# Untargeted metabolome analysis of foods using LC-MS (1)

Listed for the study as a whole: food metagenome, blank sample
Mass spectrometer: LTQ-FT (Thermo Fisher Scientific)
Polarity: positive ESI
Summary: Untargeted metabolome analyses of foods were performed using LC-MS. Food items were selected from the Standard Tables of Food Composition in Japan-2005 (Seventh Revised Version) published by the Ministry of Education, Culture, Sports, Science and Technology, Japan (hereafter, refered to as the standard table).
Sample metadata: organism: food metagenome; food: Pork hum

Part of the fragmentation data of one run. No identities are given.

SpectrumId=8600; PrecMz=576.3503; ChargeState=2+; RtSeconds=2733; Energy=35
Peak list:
922.5905   9
921.5585   21
712.6165   4
711.4045   13
567.4798   6
518.0026   100
504.0806   13
461.3817   9
441.3793   6

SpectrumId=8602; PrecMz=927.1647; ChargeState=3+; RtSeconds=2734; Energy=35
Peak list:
1997.5997   6
1985.7745   2
1876.6757   4
1177.4797   9
1128.2864   13
1127.5527   12
1079.2068   13
1078.4331   100
850.9074   23
625.4068   6
607.3391   7
508.1946   5
409.2355   2

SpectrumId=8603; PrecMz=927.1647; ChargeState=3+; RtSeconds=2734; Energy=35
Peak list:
1994.1907   2
1990.9532   19
1987.7421   2
1971.9973   7
1906.1438   3
1177.0338   6
1127.6238   23
1078.1411   100
1020.5623   4
850.5734   22
625.3555   5
607.3893   8
508.3213   5
409.2079   2

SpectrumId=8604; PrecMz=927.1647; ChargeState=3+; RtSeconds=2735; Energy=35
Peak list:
1998.6174   2
1996.9535   13
1980.9747   11
1980.0355   13
1975.8596   11
1973.7997   21
1941.1437   2
1178.3221   5
1177.4998   10
1128.8312   10
1127.9993   22
1079.2228   45
1078.5106   100
1020.8469   4
852.2761   2
851.0746   25
850.4393   4
626.4365   2
625.3615   7
608.3923   4
607.3275   9
508.1838   3

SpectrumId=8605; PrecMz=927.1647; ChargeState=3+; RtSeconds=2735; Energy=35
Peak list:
1999.2970   2
1996.7355   3
1984.7540   3
1950.9202   9
1944.6764   4
1178.8022   2
1177.9409   10
1128.8046   24
1128.0121   19
1079.3397   100
1078.4807   87
1021.6248   3
1020.7830   2
851.2688   38
626.3905   3
625.4109   8
608.4030   5
607.3077   10
526.2692   2
509.2817   2
508.1895   6
409.2212   3

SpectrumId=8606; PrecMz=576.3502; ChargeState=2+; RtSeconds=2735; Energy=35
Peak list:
923.5245   2
922.5593   7
921.5737   20
712.5851   5
711.4661   15
567.5080   11
519.8525   3
518.0634   100
504.0646   8
461.5303   13
447.6975   2
441.3851   6

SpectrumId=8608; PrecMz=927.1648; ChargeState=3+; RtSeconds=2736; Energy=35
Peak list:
1993.6239   2
1978.6810   3
1976.9138   3
1965.0406   3
1937.5946   2
1178.3656   4
1177.5511   6
1128.6931   9
1128.0474   19
1079.2632   49
1078.4558   100
1021.2915   3
851.0646   31
626.3906   3
625.3549   7
608.2841   3
607.3237   10
508.2875   4
409.1528   2

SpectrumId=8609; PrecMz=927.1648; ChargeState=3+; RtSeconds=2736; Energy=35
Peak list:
1989.9738   3
1965.7054   2
1869.3396   3
1864.5969   5
1178.2083   8
1177.5458   7
1129.0931   10
1128.2900   31
1080.3370   5
1079.3077   94
1078.5785   100
1021.7957   3
1021.0023   4
851.2430   40
626.3831   3
625.3669   8
608.3358   5
607.2776   9
508.1408   7
409.1942   3

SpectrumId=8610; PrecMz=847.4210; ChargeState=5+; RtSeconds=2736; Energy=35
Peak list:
1998.8448   3
1997.0104   10
1991.7137   8
1990.6415   11
1982.9001   25
1978.6554   5
1968.5953   41
1967.5719   100
1961.9935   3
1960.2683   34
1952.7914   3
1947.2576   4
1941.0199   4
1929.4125   24
1918.8879   11
1904.4540   3
1868.4357   3
997.4599   2
994.3558   5
965.6652   4
953.7238   4
916.8771   4
833.7672   3
830.0010   3
821.3473   6
795.9004   10
763.3339   4
757.4081   3

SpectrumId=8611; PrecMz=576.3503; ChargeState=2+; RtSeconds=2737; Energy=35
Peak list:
922.6389   9
921.5358   19
712.5778   4
711.4736   12
567.4875   10
518.9183   4
518.0566   100
504.0468   14
461.4552   13
441.2392   7

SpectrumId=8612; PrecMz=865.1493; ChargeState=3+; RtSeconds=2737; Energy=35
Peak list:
1997.5344   2
1986.1252   2
1975.6697   3
1960.6487   2
1953.9852   2
1902.2399   4
1896.6884   4
1133.7595   2
1084.7878   4
1084.1543   6
1034.8296   25
985.2903   100
808.1470   7
788.6427   28
625.2970   5
607.3109   11
526.3069   2
508.1780   5

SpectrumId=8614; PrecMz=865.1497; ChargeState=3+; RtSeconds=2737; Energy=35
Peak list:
1991.5541   5
1975.5299   3
1970.8401   5
1958.6857   4
1084.7784   5
1084.1006   5
1034.8499   28
985.3101   100
808.2216   5
789.4715   3
788.6912   24
715.8842   2
625.4072   7
607.3707   10
526.3006   2
508.2015   7
